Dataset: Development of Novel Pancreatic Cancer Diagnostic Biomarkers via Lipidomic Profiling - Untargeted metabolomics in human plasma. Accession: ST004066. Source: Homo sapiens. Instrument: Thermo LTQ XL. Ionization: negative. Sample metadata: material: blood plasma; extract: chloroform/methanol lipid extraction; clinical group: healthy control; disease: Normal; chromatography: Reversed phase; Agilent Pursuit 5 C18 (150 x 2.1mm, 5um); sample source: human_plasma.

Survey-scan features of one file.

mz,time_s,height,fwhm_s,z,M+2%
240.9,753,1.5e4,8,-,-
159.1,773,2.0e4,25,-,-
201.1,773,1.9e4,46,-,-
138.0,776,1.9e4,42,-,-
859.7,779,2.3e4,12,-,-
145.1,789,2.1e4,58,-,-
694.6,812,6.3e4,14,1,-
684.6,812,4.7e4,15,1,-
711.6,812,2.4e4,9,-,-
145.1,825,2.0e4,9,-,-
310.9,852,1.8e4,20,-,-
145.1,852,1.7e4,8,-,-
240.9,855,2.0e4,122,-,-
187.1,885,2.3e4,209,-,-
145.1,885,1.9e4,8,-,-
240.9,947,2.0e4,10,-,-
240.9,961,2.1e4,10,-,-
119.9,1031,4.0e4,26,-,-
147.0,1034,8.2e4,29,-,-
228.9,1034,2.3e4,10,-,-
306.9,1044,8.2e4,27,-,-
170.9,1044,5.3e4,50,-,-
240.9,1044,3.4e4,42,-,-
316.9,1049,2.6e5,15,-,-
238.9,1049,1.2e5,30,-,-
384.9,1049,1.0e5,13,-,-
249.0,1050,4.6e5,16,-,-
378.9,1053,7.4e4,10,-,-
362.9,1054,7.9e4,9,-,-
227.0,1056,3.6e5,10,-,-
295.0,1056,1.4e5,12,-,-
273.0,1057,8.5e4,2,-,-
159.0,1058,5.7e5,9,1,18
288.9,1058,1.5e5,5,-,-
148.9,1058,9.9e4,6,-,-
304.9,1058,9.7e4,5,-,-
216.9,1058,7.6e4,7,-,-
164.9,1060,2.0e5,22,-,-
310.9,1060,1.8e5,18,-,-
232.9,1060,1.2e5,22,-,-
